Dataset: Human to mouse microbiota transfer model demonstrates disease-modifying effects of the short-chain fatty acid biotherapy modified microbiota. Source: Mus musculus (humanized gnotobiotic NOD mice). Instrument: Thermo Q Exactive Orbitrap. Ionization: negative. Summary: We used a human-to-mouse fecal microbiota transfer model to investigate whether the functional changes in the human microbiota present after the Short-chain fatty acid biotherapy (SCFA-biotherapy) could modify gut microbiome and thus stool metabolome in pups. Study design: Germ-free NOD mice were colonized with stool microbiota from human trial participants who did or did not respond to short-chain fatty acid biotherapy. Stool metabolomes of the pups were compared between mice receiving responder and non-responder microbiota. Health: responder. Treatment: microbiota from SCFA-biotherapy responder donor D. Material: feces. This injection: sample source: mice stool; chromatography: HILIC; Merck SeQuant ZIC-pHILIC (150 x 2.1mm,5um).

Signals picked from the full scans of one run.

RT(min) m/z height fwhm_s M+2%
5.66 334.1442 2.8e5 5 -
5.66 303.0729 2.7e5 6 -
5.66 254.0667 2.6e5 8 -
5.68 378.1662 3.5e5 41 -
5.68 267.0873 3.0e5 29 -
5.68 293.0678 2.8e5 16 -
5.69 230.1591 1.2e6 22 -
5.69 638.3112 4.2e5 27 -
5.69 304.6148 3.7e5 23 -
5.69 421.2597 3.6e5 15 -
5.69 274.1119 3.2e5 15 -
5.69 327.1028 2.8e5 13 -
5.69 273.0763 2.7e5 15 -
5.71 285.0615 7.6e5 87 -
5.71 314.1369 5.1e5 19 -
5.71 326.2085 3.9e5 29 -
5.71 306.1239 3.5e5 9 -
5.71 256.0821 3.1e5 54 -
5.71 403.2000 3.0e5 7 -
5.71 405.2165 2.7e5 14 -
5.71 316.1267 2.6e5 11 -
5.72 305.1254 2.2e6 19 -
5.72 316.1670 1.4e6 22 -
5.72 114.0559 5.7e5 29 -
5.72 405.1575 4.8e5 34 -
5.72 331.2075 4.5e5 24 -
5.72 285.1337 4.1e5 21 -
5.72 267.1233 3.5e5 60 -
5.72 405.0493 3.3e5 17 -
5.72 311.0775 3.1e5 9 -
5.72 342.1674 3.0e5 13 -
5.72 335.2225 3.0e5 7 -
5.72 243.1356 2.9e5 12 -
5.72 195.5878 2.8e5 7 -
5.74 242.1069 1.2e6 17 -
5.74 257.1493 5.8e5 24 -
5.74 298.0697 5.5e5 17 -
5.74 283.1201 4.3e5 22 -
5.74 235.6188 3.5e5 10 -
5.74 442.2668 3.3e5 12 -
5.74 181.0506 2.8e5 13 -
5.75 530.2794 1.9e6 18 -
5.75 377.1974 1.3e6 14 -
5.75 334.1774 1.2e6 16 -
5.75 288.6198 1.1e6 7 -
5.75 547.2768 3.8e5 23 -
5.75 341.1979 3.4e5 19 -
5.75 499.3060 3.1e5 11 -
5.75 263.0703 3.1e5 35 -
5.75 210.1264 3.0e5 11 -
5.75 162.0232 2.6e5 11 -
5.75 383.2083 2.6e5 9 -
5.77 637.3087 1.1e6 23 -
5.77 196.0941 6.4e5 20 -
5.77 336.1561 5.7e5 8 -
5.77 401.2406 5.3e5 19 -
5.77 381.1904 5.1e5 22 -
5.77 291.1088 4.3e5 15 -
5.77 303.1567 3.6e5 8 -
5.77 465.3246 2.9e5 14 -
5.78 187.0976 3.4e5 15 -
5.78 116.0505 3.2e5 49 -
5.78 101.0642 2.8e5 33 -
5.80 295.6092 2.6e6 18 -
5.80 101.0244 3.2e5 12 -
5.81 371.2303 7.9e5 21 -
5.81 332.1637 5.9e5 21 -
5.81 339.1564 3.4e5 17 -
5.81 319.5762 3.4e5 14 -
5.83 391.2001 5.9e5 24 -
5.83 310.0930 3.8e5 45 -
5.83 202.1085 3.8e5 39 -
5.83 150.0974 3.7e5 15 -
5.84 345.2283 2.3e6 6 -
5.84 394.1976 6.5e5 15 -
5.84 427.2335 6.2e5 18 -
5.84 540.2550 5.5e5 19 -
5.84 458.2631 4.9e5 13 -
5.84 257.6490 4.3e5 21 -
5.84 451.2207 4.2e5 10 -
5.84 444.2464 4.0e5 19 -
5.84 592.2245 4.0e5 13 -
5.84 130.0590 3.6e5 14 -
5.84 408.1484 3.6e5 5 -
5.84 201.0768 3.0e5 39 -
5.86 357.2139 2.2e6 23 86
5.86 423.2746 1.3e6 14 -
5.86 172.1107 1.3e6 6 -
5.86 194.0782 1.3e6 8 -
5.86 350.1716 1.0e6 23 -
5.86 423.1752 6.0e5 14 -
5.86 138.0560 4.8e5 22 -
5.86 389.1637 4.7e5 18 -
5.86 393.1663 4.6e5 33 -
5.86 421.2092 4.4e5 26 -
5.86 263.6286 4.3e5 11 -
5.86 273.1344 4.1e5 17 -
5.86 269.1389 4.0e5 49 -
5.86 248.0928 3.8e5 12 -
5.86 465.2355 3.8e5 24 -
